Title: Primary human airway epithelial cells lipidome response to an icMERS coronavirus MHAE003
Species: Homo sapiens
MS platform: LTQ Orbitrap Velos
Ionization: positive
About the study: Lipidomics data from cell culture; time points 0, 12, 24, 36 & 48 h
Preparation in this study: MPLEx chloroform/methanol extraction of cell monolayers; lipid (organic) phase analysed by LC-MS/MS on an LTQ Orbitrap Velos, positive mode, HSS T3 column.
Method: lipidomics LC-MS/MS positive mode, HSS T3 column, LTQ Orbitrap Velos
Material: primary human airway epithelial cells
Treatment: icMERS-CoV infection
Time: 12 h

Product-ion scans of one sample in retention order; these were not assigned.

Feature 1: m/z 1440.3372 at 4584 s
<pre>
350.4269=28%
578.5471=26%
861.2699=33%
865.7189=36%
883.2227=25%
907.3397=41%
977.1584=29%
1083.3927=33%
1233.8304=27%
1316.6836=27%
1317.5923=26%
1339.5468=58%
1352.7509=28%
1381.8489=27%
1385.0780=39%
1396.8499=30%
1397.9131=28%
1416.3424=50%
1417.2006=27%
1423.0851=53%
1423.8037=100%
1424.4166=26%
</pre>

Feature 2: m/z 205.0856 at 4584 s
<pre>
144.9185=5%
163.1851=100%
177.1910=9%
187.1879=52%
197.8328=5%
</pre>

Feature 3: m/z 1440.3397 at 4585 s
<pre>
606.7519=33%
848.6791=32%
864.3424=31%
879.9099=64%
889.2966=41%
1118.3704=44%
1177.5520=34%
1271.1705=36%
1308.6329=28%
1327.7491=29%
1344.9050=37%
1352.6578=48%
1355.7024=29%
1356.9597=29%
1364.2427=30%
1380.9604=39%
1384.6569=45%
1386.9926=30%
1393.0182=35%
1396.7603=31%
1422.8057=100%
1423.8344=77%
</pre>

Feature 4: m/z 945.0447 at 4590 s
<pre>
887.1687=8%
927.2618=49%
928.3040=100%
</pre>

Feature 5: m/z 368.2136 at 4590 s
<pre>
132.1317=100%
308.3046=7%
310.3113=9%
340.4138=5%
350.4098=43%
351.4288=11%
</pre>

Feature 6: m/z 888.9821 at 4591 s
<pre>
268.3003=1%
272.2948=4%
282.3157=1%
296.3311=3%
300.3259=13%
310.3470=1%
324.3623=3%
328.3574=12%
338.3779=2%
352.3936=4%
356.3887=18%
870.9724=5%
888.9826=100%
</pre>

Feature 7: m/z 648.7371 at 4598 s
<pre>
630.8395=100%
</pre>

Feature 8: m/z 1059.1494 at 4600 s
<pre>
1006.4745=4%
1024.4362=5%
1041.5161=13%
1042.4131=100%
</pre>

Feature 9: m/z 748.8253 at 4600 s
<pre>
184.0731=33%
300.3257=100%
328.3556=6%
338.3777=45%
748.8309=18%
</pre>

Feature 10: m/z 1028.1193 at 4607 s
<pre>
679.7918=10%
718.2051=10%
731.5802=10%
797.8529=15%
810.9030=12%
824.2465=16%
897.7876=13%
941.7476=9%
943.6211=18%
944.9038=22%
969.1647=14%
970.1956=24%
970.9581=9%
971.5632=22%
988.0634=8%
993.3934=11%
994.3815=17%
999.2350=19%
1009.4562=8%
1010.6136=14%
1011.4294=100%
1012.5000=96%
</pre>

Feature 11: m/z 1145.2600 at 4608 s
<pre>
534.8893=30%
559.5804=34%
782.2103=20%
783.0002=36%
799.8942=21%
811.0563=31%
891.9899=32%
892.9000=47%
977.8256=34%
1001.0682=18%
1026.3197=17%
1069.2499=17%
1085.0486=100%
1085.9966=43%
1089.4414=52%
1090.1798=16%
1091.3395=19%
1111.0084=22%
1117.7693=38%
1127.6317=92%
1128.3409=84%
1128.9786=24%
</pre>

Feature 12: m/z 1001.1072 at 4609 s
<pre>
144.9598=6%
151.8684=5%
169.1692=7%
169.8571=6%
184.0732=21%
189.0620=7%
208.0775=6%
282.3206=6%
317.1242=6%
317.9096=6%
448.7250=5%
454.7769=5%
488.3707=6%
523.4816=6%
595.7766=5%
668.3558=7%
748.4066=7%
836.0267=6%
883.9265=6%
893.1595=6%
928.9494=6%
1001.0977=100%
</pre>

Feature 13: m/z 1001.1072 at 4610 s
<pre>
356.4222=6%
370.4398=6%
613.9906=5%
744.2072=7%
745.9530=7%
786.7996=8%
803.2909=7%
879.7982=5%
882.9890=7%
883.6672=6%
887.6292=6%
939.4642=5%
940.3662=9%
941.2908=15%
942.0129=29%
944.0830=8%
954.5330=5%
956.6334=11%
966.5276=10%
969.2928=7%
983.3076=100%
984.4291=54%
</pre>

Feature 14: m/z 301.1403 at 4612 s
<pre>
95.1090=17%
128.1581=26%
140.1548=91%
158.1886=19%
159.1778=14%
160.0211=19%
170.2087=39%
171.0776=17%
181.0711=13%
185.0906=15%
231.2627=26%
239.2654=19%
255.2367=100%
257.0394=20%
258.2878=24%
259.2827=79%
265.2128=17%
268.3009=16%
273.3375=12%
284.2408=65%
</pre>

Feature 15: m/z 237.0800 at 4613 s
<pre>
116.9680=36%
195.0359=100%
237.0829=12%
</pre>

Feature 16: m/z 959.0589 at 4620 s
<pre>
647.0731=12%
648.0353=8%
873.8319=8%
899.9774=5%
901.2720=6%
923.3638=5%
924.2200=7%
941.3359=70%
942.3848=100%
</pre>

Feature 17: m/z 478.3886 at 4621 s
<pre>
293.3404=6%
334.3419=4%
335.3893=4%
337.3827=11%
347.7379=5%
401.3837=6%
407.4007=6%
415.2079=5%
417.4195=5%
419.4113=8%
420.3449=21%
421.2566=4%
422.3805=7%
432.3969=5%
436.5042=12%
437.4374=6%
443.4952=8%
450.3047=8%
459.8023=21%
460.5405=100%
461.4538=62%
</pre>

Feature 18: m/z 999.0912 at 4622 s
<pre>
97.0747=2%
109.1015=3%
171.1492=2%
184.0729=3%
196.9133=2%
318.1249=2%
363.3146=2%
448.2335=2%
472.3067=2%
501.5507=2%
535.9895=2%
582.0878=2%
659.6985=2%
763.5510=2%
860.4511=2%
863.2885=2%
916.4929=2%
974.7292=2%
990.2424=2%
999.0921=100%
</pre>

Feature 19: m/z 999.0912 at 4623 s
<pre>
659.9520=7%
690.9941=11%
788.9618=6%
813.8207=10%
871.1660=7%
912.9948=9%
914.2117=9%
937.6823=7%
939.2095=13%
940.0116=17%
941.0613=20%
942.3597=11%
949.5388=7%
955.3085=9%
956.4452=12%
963.5687=21%
964.3706=17%
971.2406=7%
972.7712=7%
981.3954=100%
982.3909=62%
990.6742=12%
</pre>

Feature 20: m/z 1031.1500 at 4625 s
<pre>
492.6898=10%
746.0238=8%
775.9642=11%
799.8723=9%
854.1951=8%
860.1056=21%
901.8818=12%
913.4287=17%
946.4071=22%
969.5460=10%
971.2035=14%
971.9475=23%
973.5906=13%
975.2170=8%
987.1377=16%
988.3524=25%
989.3765=10%
996.1394=9%
1003.2889=9%
1012.5670=27%
1013.5940=100%
1014.5038=85%
</pre>

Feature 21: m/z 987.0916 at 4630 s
<pre>
95.9279=1%
97.1012=2%
111.1157=2%
142.9470=1%
165.0303=2%
184.0749=2%
205.9804=2%
228.2779=1%
255.8155=2%
264.7536=2%
300.3251=2%
356.3861=2%
462.2032=2%
646.7324=3%
674.7537=4%
675.7560=2%
969.0862=2%
974.8507=2%
987.0923=100%
</pre>

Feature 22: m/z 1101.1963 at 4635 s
<pre>
1066.4255=7%
1083.2628=6%
1084.5171=100%
</pre>

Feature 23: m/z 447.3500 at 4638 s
<pre>
99.1287=10%
141.1237=67%
149.1355=5%
288.2519=9%
289.2233=100%
307.2439=40%
361.9185=5%
387.3973=4%
388.4479=4%
389.3371=10%
429.4378=29%
430.3748=15%
431.2546=31%
</pre>

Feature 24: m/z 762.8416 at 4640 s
<pre>
184.0732=100%
185.0768=16%
186.0777=6%
356.3886=78%
762.8463=12%
</pre>

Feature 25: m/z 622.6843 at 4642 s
<pre>
604.8672=100%
605.7430=11%
</pre>

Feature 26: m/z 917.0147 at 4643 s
<pre>
296.3308=4%
300.3259=14%
328.3562=2%
338.3777=3%
352.3932=6%
356.3886=28%
899.0022=4%
917.0145=100%
</pre>

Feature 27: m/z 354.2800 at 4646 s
<pre>
103.0934=100%
118.1523=29%
175.1285=72%
337.3354=44%
</pre>

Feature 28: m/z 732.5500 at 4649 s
<pre>
184.1167=100%
547.5692=6%
591.7839=9%
647.7111=6%
671.9473=4%
673.8224=6%
674.7311=11%
697.8176=6%
713.9379=20%
714.9722=44%
715.8016=35%
</pre>

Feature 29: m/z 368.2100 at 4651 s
<pre>
238.2601=5%
283.8267=7%
296.3298=4%
309.6834=13%
350.3464=100%
351.3613=36%
</pre>

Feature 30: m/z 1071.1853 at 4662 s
<pre>
692.1337=8%
721.2965=7%
743.9152=16%
757.5819=10%
801.9431=7%
808.8555=11%
831.0494=8%
866.9281=7%
909.7520=7%
929.9657=10%
948.1759=17%
953.7191=7%
986.3472=15%
987.1625=12%
997.3184=7%
1011.3638=21%
1012.1091=8%
1013.3328=20%
1027.2588=16%
1039.5795=7%
1053.3887=59%
1054.5034=100%
</pre>
